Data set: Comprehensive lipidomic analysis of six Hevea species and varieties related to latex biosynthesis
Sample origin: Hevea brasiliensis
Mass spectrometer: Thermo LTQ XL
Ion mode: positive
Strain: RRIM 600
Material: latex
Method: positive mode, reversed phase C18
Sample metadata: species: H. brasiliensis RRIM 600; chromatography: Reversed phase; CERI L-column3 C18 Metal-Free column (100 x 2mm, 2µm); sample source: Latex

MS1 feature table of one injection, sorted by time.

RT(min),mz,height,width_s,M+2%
23.01,790.3,4.1e3,29,-
23.08,401.1,5.5e3,98,-
23.08,249.1,3.4e3,33,-
23.08,297.1,2.4e3,33,-
23.15,468.3,6.0e3,16,-
23.15,1004.3,5.7e3,190,-
23.15,920.6,5.2e3,20,-
23.15,763.3,1.9e3,20,-
23.22,683.6,4.2e3,70,-
23.35,1079.3,5.8e3,46,-
23.37,519.2,6.2e3,106,-
23.37,927.2,5.8e3,114,-
23.50,709.5,5.8e3,45,-
23.70,281.1,5.0e3,40,-
23.83,209.1,4.6e3,102,-
23.96,716.6,5.7e3,20,-
24.03,975.3,3.1e3,25,-
24.10,814.2,4.0e3,126,-
24.10,639.2,3.7e3,142,-
24.10,596.2,3.5e3,53,-
24.17,532.4,5.8e3,37,-
24.17,790.4,5.6e3,44,-
24.17,249.1,5.5e3,85,-
24.17,1031.5,3.5e3,25,-
24.24,902.8,5.0e3,17,-
24.24,1198.9,3.3e3,33,-
24.24,1048.3,2.4e3,17,-
24.30,1006.8,5.7e3,37,-
24.30,960.8,5.3e3,16,-
24.30,789.2,4.9e3,49,-
24.30,395.4,4.5e3,49,-
24.30,597.3,2.4e3,37,-
24.37,359.0,4.1e3,49,-
24.44,295.0,2.6e3,28,-
24.58,1205.9,4.2e3,28,-
24.64,1247.8,3.4e3,16,-
24.64,1303.2,3.3e3,28,-
24.64,315.2,2.7e3,24,-
24.71,205.1,5.4e3,16,-
24.71,329.2,4.9e3,24,-
24.71,793.2,4.4e3,90,-
24.85,1200.9,5.7e3,28,-
24.85,503.1,4.4e3,187,-
24.85,597.3,3.5e3,33,-
24.92,737.2,4.0e3,90,-
24.92,791.4,2.8e3,37,-
24.98,299.1,5.4e3,199,-
24.98,281.1,5.3e3,138,-
24.98,902.8,4.5e3,16,-
24.98,498.2,3.8e3,28,-
25.05,1243.4,4.8e3,16,-
25.05,1245.4,3.2e3,16,-
25.18,678.6,5.8e3,16,-
25.18,790.3,5.4e3,73,-
25.18,231.1,2.6e3,85,-
25.25,763.4,3.9e3,24,-
25.25,885.3,3.1e3,28,-
25.32,503.1,6.0e3,207,-
25.32,1260.6,3.3e3,81,-
25.32,1257.0,3.2e3,53,-
25.39,975.3,3.9e3,93,-
25.45,565.5,5.8e3,16,-
25.52,519.2,5.7e3,24,-
25.52,209.1,4.3e3,77,-
25.65,811.7,3.7e3,25,-
25.72,1085.8,5.0e3,29,-
25.79,1012.5,4.7e3,29,-
25.79,836.3,3.4e3,41,-
25.79,829.2,2.7e3,25,-
25.79,1025.3,2.4e3,33,-
25.86,519.2,3.9e3,24,-
25.93,327.2,3.4e3,41,-
25.93,737.2,3.1e3,29,-
26.00,875.8,3.4e3,20,-
26.06,763.4,5.1e3,33,-
26.06,758.7,4.8e3,16,-
26.06,900.7,4.5e3,16,-
26.06,498.2,3.5e3,25,-
26.20,767.3,4.0e3,53,-
26.26,1146.6,3.7e3,61,-
26.33,327.3,5.4e3,20,-
26.33,372.1,2.7e3,32,-
26.40,223.1,6.1e3,61,-
26.40,400.1,2.6e3,32,-
26.40,213.0,2.5e3,40,-
26.53,996.8,6.0e3,16,-
26.53,905.2,3.4e3,24,-
26.60,1080.3,5.5e3,178,-
26.60,1031.5,3.8e3,44,-
26.67,281.1,4.0e3,44,-
26.67,225.0,2.8e3,28,-
26.73,790.3,5.4e3,77,-
26.73,707.6,5.3e3,28,-
26.80,209.1,3.8e3,52,-
26.94,957.8,5.9e3,24,-
26.94,965.8,5.7e3,24,-
27.00,519.2,4.9e3,32,-
27.00,213.1,2.7e3,36,-
27.07,532.3,5.6e3,182,-
27.14,503.1,6.1e3,93,-
